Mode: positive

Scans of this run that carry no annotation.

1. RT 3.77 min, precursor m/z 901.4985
mz,intensity
89.059,1
215.124,3
286.083,1
292.130,1
299.073,1
320.184,1
345.210,1
347.210,1
348.104,1
407.212,1
433.177,2
478.654,1
486.205,1
511.189,1
539.253,1
547.253,1
573.793,1
575.225,1
713.392,3
714.399,1
787.663,1
837.520,1
897.489,2
897.545,3
898.509,2
899.496,2
899.551,1
901.498,100

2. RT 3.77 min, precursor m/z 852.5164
mz,intensity
87.038,11
89.059,20
103.037,16
133.084,32
177.116,22
191.068,12
203.072,19
215.127,97
216.128,19
217.088,17
241.152,11
259.152,31
307.096,10
333.180,10
375.165,11
410.151,12
490.130,10
506.269,12
512.223,10
588.094,13
635.219,14
655.366,13
669.366,25
849.389,71
850.397,39
850.482,10
851.015,11
852.520,100

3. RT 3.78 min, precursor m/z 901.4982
mz,intensity
133.088,1
189.110,1
215.128,2
216.141,1
259.155,1
303.147,1
364.211,1
465.124,1
575.224,1
582.210,1
604.378,1
686.855,1
714.917,1
758.571,1
773.297,1
809.161,1
834.254,1
855.504,1
869.483,1
897.555,4
898.407,1
898.545,2
899.311,1
899.465,1
899.515,1
901.499,100

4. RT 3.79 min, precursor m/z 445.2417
mz,intensity
79.052,5
89.059,10
135.100,4
161.062,3
163.030,3
169.124,5
183.134,3
185.116,4
187.118,3
211.076,6
222.060,3
229.062,4
281.162,5
293.139,4
310.108,4
321.152,3
340.676,3
343.722,3
351.122,4
357.098,3
373.274,3
383.666,3
427.211,5
429.215,3
431.259,3
443.218,10
443.275,7
445.243,100

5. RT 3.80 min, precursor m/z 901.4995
mz,intensity
133.090,1
177.112,1
215.100,1
215.132,2
304.182,1
507.144,1
577.845,1
640.279,1
713.396,1
880.525,1
897.547,6
898.545,1
899.552,1
901.499,100

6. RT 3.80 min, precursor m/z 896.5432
mz,intensity
89.059,11
121.066,7
133.087,16
177.111,11
197.116,6
215.128,88
241.141,8
253.156,8
259.150,19
303.192,15
331.177,7
347.210,8
349.115,10
370.132,7
441.088,8
487.140,9
528.117,7
551.170,7
567.187,9
578.186,7
623.274,7
748.354,7
879.525,8
880.507,15
887.824,7
893.415,37
894.422,34
896.539,100

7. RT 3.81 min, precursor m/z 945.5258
mz,intensity
133.082,1
195.074,1
215.127,2
217.055,1
229.148,1
304.171,1
312.136,1
316.126,1
367.029,1
396.089,1
487.178,1
494.239,1
533.210,1
549.724,1
581.310,1
625.269,1
651.199,1
714.853,1
910.305,1
924.544,1
931.368,1
941.445,1
941.567,5
942.574,2
943.392,1
943.497,2
943.585,1
945.527,100

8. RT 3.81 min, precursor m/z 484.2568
mz,intensity
89.068,4
133.088,6
141.071,4
143.106,4
153.088,3
159.080,4
177.117,4
189.042,4
189.111,8
215.128,20
223.163,3
229.138,4
235.010,4
260.160,4
268.162,4
269.135,3
296.117,3
330.163,3
389.219,4
420.240,5
464.265,12
464.751,6
473.268,4
481.249,17
481.747,15
482.264,6
482.740,4
484.254,100

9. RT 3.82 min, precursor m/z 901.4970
mz,intensity
185.099,1
215.130,2
237.085,1
326.072,1
336.145,1
337.199,1
351.223,1
378.069,1
391.241,2
433.212,1
435.241,1
483.269,1
501.188,1
577.318,1
591.179,1
744.796,1
827.382,1
852.479,1
882.357,1
897.389,1
897.489,3
897.537,3
898.491,2
898.574,1
899.290,1
899.431,3
899.530,2
901.498,100

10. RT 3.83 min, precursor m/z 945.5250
mz,intensity
131.044,1
133.090,1
181.049,1
215.123,1
291.100,1
293.120,1
304.188,1
321.098,1
471.195,1
549.284,1
619.232,1
681.275,1
757.419,1
861.341,1
863.346,1
924.535,1
925.550,1
931.371,1
940.562,1
941.504,1
941.568,5
942.487,1
942.584,2
943.070,1
943.470,1
943.523,1
943.578,1
945.524,100

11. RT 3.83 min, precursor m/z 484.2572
mz,intensity
89.059,11
97.099,4
121.074,8
124.080,5
125.099,6
133.087,22
171.096,3
177.113,4
185.120,5
189.120,3
195.078,4
197.114,6
199.132,7
215.127,26
216.135,6
229.143,10
241.141,3
259.157,7
260.088,3
398.724,3
464.263,18
464.769,7
467.278,5
481.248,24
481.750,10
482.214,4
482.248,7
484.256,100

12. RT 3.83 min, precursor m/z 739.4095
mz,intensity
89.054,2
133.090,2
189.092,1
211.068,1
215.127,5
217.133,1
233.067,2
307.132,2
313.108,2
314.119,1
325.150,2
339.204,1
391.224,2
401.151,1
429.135,2
443.177,2
452.271,1
461.105,2
535.105,2
551.305,2
608.149,1
641.225,2
695.880,1
735.409,2
735.471,1
736.390,2
737.374,3
739.408,100

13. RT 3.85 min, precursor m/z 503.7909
mz,intensity
89.057,13
99.043,18
114.071,11
121.074,15
133.083,38
143.106,11
144.084,11
177.109,18
197.118,14
199.131,12
211.083,12
215.128,100
237.107,15
299.153,14
303.110,17
303.177,14
346.101,11
365.148,12
398.220,16
418.215,13
420.733,13
449.230,14
460.954,11
486.273,58
486.778,72
495.282,16
501.269,23
502.253,15

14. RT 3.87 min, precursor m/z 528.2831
mz,intensity
125.096,3
133.083,5
171.106,3
179.106,3
181.127,3
197.116,3
207.053,4
215.127,18
223.128,3
229.144,10
299.147,3
321.155,4
339.699,4
365.128,3
420.734,3
442.240,4
508.282,15
508.788,6
511.311,4
517.293,5
517.793,3
519.805,3
525.273,13
525.779,14
526.235,3
526.285,5
526.310,6
528.282,100

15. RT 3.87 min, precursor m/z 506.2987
mz,intensity
87.043,8
89.058,42
121.073,17
125.097,18
133.084,45
135.078,7
145.085,8
155.099,15
177.111,23
189.111,15
197.119,9
199.135,17
215.128,82
216.131,15
259.152,8
303.178,16
347.209,15
389.187,7
391.234,11
398.221,10
435.253,9
453.274,7
479.278,8
486.271,13
497.798,9
503.280,100
503.768,19
504.286,45

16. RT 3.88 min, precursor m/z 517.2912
mz,intensity
97.099,11
133.085,33
135.082,13
159.102,11
171.095,10
189.113,21
215.127,100
220.115,9
251.143,9
285.098,10
305.086,8
327.128,8
362.150,18
391.242,14
437.245,9
442.248,21
442.750,9
486.276,15
503.284,13
508.283,48
508.753,12
508.788,23
509.292,9
509.797,10
514.253,12
514.760,15
515.250,28
515.298,11

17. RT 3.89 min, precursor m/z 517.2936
mz,intensity
89.059,29
125.095,11
133.086,36
177.114,10
189.122,13
195.126,7
199.142,9
208.068,9
215.129,100
216.136,10
239.071,8
269.154,9
301.677,7
345.189,8
355.142,10
393.216,9
420.239,17
432.744,9
465.271,9
475.267,7
477.273,13
486.280,14
487.775,8
493.262,12
508.283,30
508.796,25
514.245,18
515.277,24

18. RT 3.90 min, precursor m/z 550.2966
mz,intensity
89.059,5
101.060,2
125.093,2
133.084,3
171.098,2
174.069,2
177.114,5
189.110,3
199.137,4
207.099,3
209.081,2
215.127,16
269.136,3
303.182,3
304.188,2
389.217,2
442.246,2
465.255,2
508.283,2
530.296,13
530.801,10
531.303,3
539.301,2
540.302,3
547.302,30
547.792,8
548.307,16
550.297,100

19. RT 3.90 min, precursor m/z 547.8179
mz,intensity
89.060,21
121.072,42
133.084,48
171.099,14
199.134,24
205.095,18
215.128,100
217.147,14
227.101,15
233.063,13
321.117,16
325.160,18
339.199,14
345.185,24
349.206,17
379.212,17
398.212,15
417.171,14
442.250,34
449.237,20
479.251,15
508.281,28
530.305,38
530.805,49
539.306,31
545.280,33
545.342,21
546.258,34

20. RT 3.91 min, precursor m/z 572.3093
mz,intensity
89.058,9
97.100,4
133.082,4
197.117,3
199.126,4
207.113,3
215.129,16
216.131,4
229.137,4
233.071,3
257.102,3
260.123,3
273.173,3
317.175,3
365.130,3
420.228,3
476.258,4
484.247,3
552.312,11
552.818,9
559.791,3
561.316,6
561.827,3
569.300,17
569.805,14
570.331,7
570.802,5
572.311,100

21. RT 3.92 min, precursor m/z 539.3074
mz,intensity
89.058,13
90.063,14
121.077,16
125.095,17
133.089,17
146.089,13
163.053,12
171.107,12
177.108,15
199.132,38
215.126,100
217.137,12
251.139,16
259.150,16
317.216,11
420.233,16
428.190,12
481.228,13
519.813,14
520.275,13
530.297,42
530.787,20
535.785,21
536.286,24
536.327,12
537.209,15
537.266,19
537.341,57

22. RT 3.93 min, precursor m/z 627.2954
mz,intensity
107.050,11
211.076,11
224.079,12
233.094,11
235.068,11
247.930,11
293.164,10
329.115,14
338.124,12
381.147,11
402.174,13
419.190,17
505.196,14
531.229,11
555.258,37
556.258,19
573.266,86
574.271,36
591.275,54
592.274,25
609.289,44
610.289,14
623.036,13
624.034,100
624.338,12
624.372,14
624.826,11
625.040,14

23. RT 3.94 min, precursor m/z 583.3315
mz,intensity
121.072,18
125.094,14
171.104,26
177.113,27
189.126,13
199.135,39
215.126,100
216.124,27
239.142,18
259.153,18
267.103,19
315.160,14
349.107,14
430.208,14
464.752,19
486.280,18
499.308,15
530.803,15
552.314,23
571.846,18
574.325,33
574.824,27
575.343,23
580.260,20
580.304,40
580.797,13
581.306,21
581.360,17

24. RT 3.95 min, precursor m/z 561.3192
mz,intensity
87.045,15
89.059,22
90.060,11
124.086,11
133.083,59
134.087,15
149.098,14
167.072,10
177.112,19
182.099,14
215.128,100
216.135,14
259.152,16
263.113,14
277.096,15
301.155,16
303.176,11
442.748,11
464.758,17
501.193,14
549.832,12
552.314,29
552.809,39
553.322,16
557.790,13
558.293,46
559.198,11
559.297,46

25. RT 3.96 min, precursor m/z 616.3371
mz,intensity
177.117,8
215.124,17
229.921,8
243.943,11
245.938,7
247.934,10
269.932,10
274.932,8
287.946,9
289.946,10
329.955,8
331.951,7
351.962,14
393.966,10
413.976,9
415.972,9
455.986,11
475.983,9
477.985,10
540.003,19
558.012,9
596.338,18
605.338,7
606.357,6
613.329,16
613.842,8
614.360,9
616.333,100

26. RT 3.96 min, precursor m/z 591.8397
mz,intensity
89.059,41
101.059,12
121.073,15
125.097,9
177.110,17
205.100,8
215.127,100
216.126,19
217.129,8
248.090,9
259.154,14
283.099,8
303.176,12
347.210,14
351.218,8
394.204,8
479.301,8
492.204,9
557.418,9
574.323,16
575.342,11
583.334,9
585.354,15
588.304,11
588.346,9
589.325,16
590.313,13
591.834,31

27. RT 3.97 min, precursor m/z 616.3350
mz,intensity
133.085,6
151.039,10
212.916,5
215.127,19
229.922,5
233.071,4
243.942,5
245.939,7
269.929,6
274.931,5
287.946,5
289.942,6
331.956,6
351.962,7
393.973,7
455.982,8
475.992,9
477.988,5
540.006,19
558.019,8
596.338,10
596.836,6
605.341,7
613.325,20
613.835,13
614.327,14
614.363,12
616.335,100

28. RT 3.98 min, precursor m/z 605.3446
mz,intensity
89.058,15
125.096,15
133.082,35
153.091,18
171.100,13
177.108,25
189.112,15
215.128,100
216.129,21
239.069,14
291.094,12
293.206,11
295.026,12
321.114,13
339.211,18
347.206,18
353.228,23
396.197,12
401.170,13
439.218,14
486.274,23
486.778,14
593.861,13
596.334,34
596.836,35
597.341,15
602.314,33
603.337,22

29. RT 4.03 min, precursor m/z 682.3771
mz,intensity
90.064,3
133.084,3
134.090,4
166.053,3
207.068,4
215.108,3
215.125,5
266.094,3
303.188,3
321.082,3
349.153,5
351.212,3
353.186,7
353.229,100
354.233,26
355.240,7
369.199,5
479.288,4
515.852,3
516.338,3
520.213,3
621.333,3
672.390,4
679.163,4
679.389,26
679.899,7
680.388,15
682.376,31

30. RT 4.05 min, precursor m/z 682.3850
mz,intensity
131.086,5
133.085,10
145.088,5
174.086,4
177.108,8
189.113,4
199.135,10
211.075,5
214.152,6
215.130,8
325.135,6
337.197,4
341.216,4
349.214,5
351.214,10
353.232,100
354.235,16
369.198,5
469.246,7
545.798,4
549.237,4
623.381,4
663.176,6
673.401,6
679.384,46
679.878,10
680.382,23
682.379,42

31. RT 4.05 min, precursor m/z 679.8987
mz,intensity
87.046,14
99.043,16
133.083,35
173.119,12
215.128,26
216.135,19
245.044,13
275.158,22
283.165,16
346.182,21
351.169,19
351.205,18
353.228,100
354.229,22
357.209,18
369.193,28
369.267,14
488.780,17
508.294,14
529.099,15
588.326,13
597.357,15
622.035,14
673.407,18
677.306,14
677.371,32
678.343,18
679.896,18

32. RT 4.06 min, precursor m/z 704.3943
mz,intensity
85.060,22
133.085,47
155.031,19
177.111,29
199.136,21
215.127,100
224.061,22
263.060,22
299.175,20
321.657,20
326.117,20
353.199,22
353.231,20
361.122,27
369.188,22
371.218,20
375.215,33
383.202,26
409.218,31
669.366,23
672.397,20
680.695,24
688.403,20
701.277,23
701.365,27
701.437,23
701.895,25
702.390,40

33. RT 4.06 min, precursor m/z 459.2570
mz,intensity
75.044,8
126.105,4
135.081,6
141.094,4
147.119,4
157.015,4
161.080,6
175.156,4
191.107,5
233.098,4
237.151,4
261.087,5
285.075,4
289.109,4
301.074,4
309.092,5
369.207,6
377.324,4
381.123,5
386.103,4
387.211,4
419.184,5
424.049,4
425.297,5
450.762,5
457.237,6
457.280,6
459.259,100

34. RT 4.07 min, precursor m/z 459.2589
mz,intensity
101.057,5
136.110,5
141.086,5
143.095,5
143.110,6
154.104,5
177.132,5
183.137,5
203.094,5
215.130,6
235.169,5
237.127,5
302.197,6
309.178,8
319.147,5
328.097,8
338.230,5
369.185,7
375.228,5
387.203,7
399.151,5
410.653,5
425.216,6
429.220,5
438.140,5
457.163,8
457.220,16
459.257,100

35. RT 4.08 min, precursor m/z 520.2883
mz,intensity
89.059,18
109.103,8
133.090,17
185.113,8
191.112,9
199.129,21
207.067,8
211.075,14
221.131,10
225.115,10
228.141,9
236.091,8
239.102,9
243.155,8
253.084,8
305.136,8
327.189,8
338.119,9
358.198,8
391.239,13
503.331,9
515.818,9
517.271,23
517.315,30
517.779,30
518.249,8
518.317,9
520.289,100

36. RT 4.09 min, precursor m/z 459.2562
mz,intensity
95.086,8
119.064,9
143.067,9
149.055,8
165.130,8
185.125,9
199.040,8
235.070,18
235.179,11
236.131,9
247.173,8
259.092,7
263.159,9
277.138,7
279.148,8
291.073,8
299.140,7
303.114,7
309.115,9
311.036,8
359.227,9
389.258,8
398.228,7
417.229,9
439.242,8
446.691,7
457.254,13
459.261,100

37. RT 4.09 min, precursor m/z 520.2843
mz,intensity
89.055,20
128.118,21
139.072,29
167.065,23
199.131,63
202.093,21
203.082,21
219.097,25
253.146,21
292.160,23
319.139,22
335.182,22
348.863,21
349.193,20
361.156,25
377.167,26
393.226,21
405.213,20
419.229,22
454.251,27
461.291,25
503.266,25
517.284,100
517.313,96
517.775,25
517.798,25
518.279,31
518.317,65

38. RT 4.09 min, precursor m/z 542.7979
mz,intensity
89.061,32
109.104,27
119.049,25
133.084,23
137.067,23
151.111,24
177.116,43
183.068,22
199.073,30
199.134,47
209.118,32
210.128,23
235.792,25
263.127,27
276.078,25
324.182,23
337.112,29
409.083,36
413.230,32
462.002,23
469.324,30
499.141,25
505.144,22
523.274,28
527.310,27
539.810,47
540.301,73
542.799,100

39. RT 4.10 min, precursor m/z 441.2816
mz,intensity
79.058,2
105.036,3
121.094,3
133.088,4
141.089,2
157.122,2
177.110,6
179.106,4
199.119,2
200.131,2
227.108,4
229.169,2
231.026,3
257.025,2
259.132,2
293.217,3
301.227,2
327.078,2
331.169,2
350.080,3
381.148,2
385.235,3
391.202,2
422.673,2
425.261,3
439.182,4
439.226,12
441.282,100

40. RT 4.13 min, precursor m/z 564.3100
mz,intensity
89.061,10
133.088,22
173.117,9
187.116,10
188.101,8
189.043,9
199.131,21
200.135,10
211.075,9
241.061,9
249.120,7
257.077,8
293.165,8
375.261,10
417.273,11
471.655,8
478.745,7
495.309,8
509.292,7
553.218,7
561.296,38
561.337,37
561.809,11
561.836,15
562.280,15
562.322,18
562.801,9
564.313,100

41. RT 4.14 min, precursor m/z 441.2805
mz,intensity
99.079,5
158.095,5
171.106,5
177.109,8
179.072,5
189.075,5
203.091,6
209.107,6
211.079,8
213.144,5
223.059,5
241.090,5
249.146,6
257.150,6
293.106,5
297.037,5
309.109,7
321.201,5
324.183,5
383.228,5
395.262,5
405.220,5
421.262,5
423.195,6
434.252,8
439.234,16
439.266,16
441.281,100

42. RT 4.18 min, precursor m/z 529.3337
mz,intensity
87.046,2
133.087,2
165.100,1
177.102,1
184.130,1
186.086,1
187.141,2
189.106,2
195.084,1
199.134,3
213.151,2
220.090,1
254.148,1
283.158,1
294.125,1
308.239,2
373.215,1
437.188,2
441.173,2
442.093,1
443.245,2
483.301,2
487.198,1
502.195,1
513.283,1
526.283,2
527.308,11
529.334,100

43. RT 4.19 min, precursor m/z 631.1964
mz,intensity
89.061,46
107.051,23
171.085,22
171.115,21
181.065,41
183.080,29
199.075,55
199.133,55
211.064,31
211.086,24
212.085,22
213.091,26
223.076,22
235.076,33
237.088,53
256.105,21
283.109,24
357.091,23
369.121,27
387.195,23
575.203,28
576.212,26
585.191,39
613.181,29
628.322,21
628.375,23
629.348,47
631.203,100

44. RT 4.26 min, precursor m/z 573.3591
mz,intensity
89.058,5
133.087,2
144.078,1
177.114,2
185.119,2
201.111,2
221.136,1
226.095,1
265.139,2
283.170,2
289.162,1
291.154,2
292.162,1
315.143,2
321.247,1
415.244,2
469.183,1
495.257,2
518.222,1
526.785,1
553.338,2
555.323,2
560.874,2
570.314,4
570.809,2
571.308,5
571.347,8
573.360,100

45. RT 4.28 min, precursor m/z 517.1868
mz,intensity
99.080,21
115.058,13
149.057,21
159.045,15
166.073,14
167.072,19
193.085,16
203.109,17
207.100,16
209.076,18
217.103,21
247.085,23
263.106,30
265.086,33
307.096,25
308.103,20
321.229,16
337.106,21
350.222,17
350.721,25
363.119,22
387.120,14
453.267,14
475.181,15
476.183,21
483.315,15
515.286,100
517.192,63

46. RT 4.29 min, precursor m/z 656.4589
mz,intensity
89.061,58
133.082,41
155.110,31
157.121,50
173.122,42
175.113,38
199.135,58
209.099,32
215.129,38
227.128,35
239.166,86
249.089,45
257.077,34
295.219,36
317.093,31
321.239,94
339.259,32
431.195,34
455.270,35
503.324,50
604.416,42
621.393,42
621.420,35
637.247,34
653.327,45
653.363,49
653.390,54
656.457,100

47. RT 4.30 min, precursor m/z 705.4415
mz,intensity
137.061,3
160.121,2
180.114,2
199.145,3
215.129,4
279.101,2
342.139,3
351.212,4
375.215,3
376.203,3
377.097,2
377.193,2
380.178,2
387.197,2
419.102,2
492.305,3
507.285,3
547.323,3
559.197,2
605.354,4
643.371,3
684.346,2
702.388,5
702.893,3
703.388,11
703.441,6
703.862,3
705.441,100

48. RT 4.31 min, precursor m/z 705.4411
mz,intensity
133.080,2
169.124,2
169.159,2
177.112,2
199.059,2
211.073,2
225.152,2
251.175,2
291.110,2
293.214,3
302.690,2
312.103,2
317.215,2
324.995,2
333.185,2
353.217,2
375.219,3
387.220,3
490.285,2
516.256,2
624.014,2
673.411,2
686.634,2
698.867,2
702.353,2
702.493,2
703.393,6
705.440,100

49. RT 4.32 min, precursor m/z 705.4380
mz,intensity
87.044,1
215.132,2
247.086,1
291.106,1
309.099,1
311.145,1
342.174,1
375.214,2
377.199,1
387.172,2
393.217,2
437.235,1
540.464,2
547.305,1
572.918,1
605.346,2
644.014,2
652.418,1
686.409,1
691.386,1
691.459,2
701.408,1
702.333,1
702.370,2
702.457,2
703.408,7
703.873,3
705.439,100

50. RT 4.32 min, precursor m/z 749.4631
mz,intensity
85.063,3
109.097,4
165.095,3
196.067,2
229.153,3
261.169,4
263.070,2
277.214,3
303.180,2
323.253,3
340.249,2
361.178,3
417.227,3
419.220,2
435.218,3
447.212,3
449.256,3
528.610,2
591.333,4
671.456,2
706.381,2
724.434,2
742.437,2
745.915,5
746.386,5
746.494,3
747.404,11
749.464,100

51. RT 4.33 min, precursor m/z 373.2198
mz,intensity
93.069,16
100.983,9
107.051,24
121.103,15
133.085,10
189.134,9
192.101,12
199.145,17
213.115,10
214.140,10
222.051,11
258.187,12
263.205,10
275.033,9
278.080,11
289.360,9
293.216,11
310.363,9
311.120,9
325.212,10
336.144,13
339.103,12
340.334,9
357.095,10
364.713,10
371.224,15
371.263,11
373.217,100
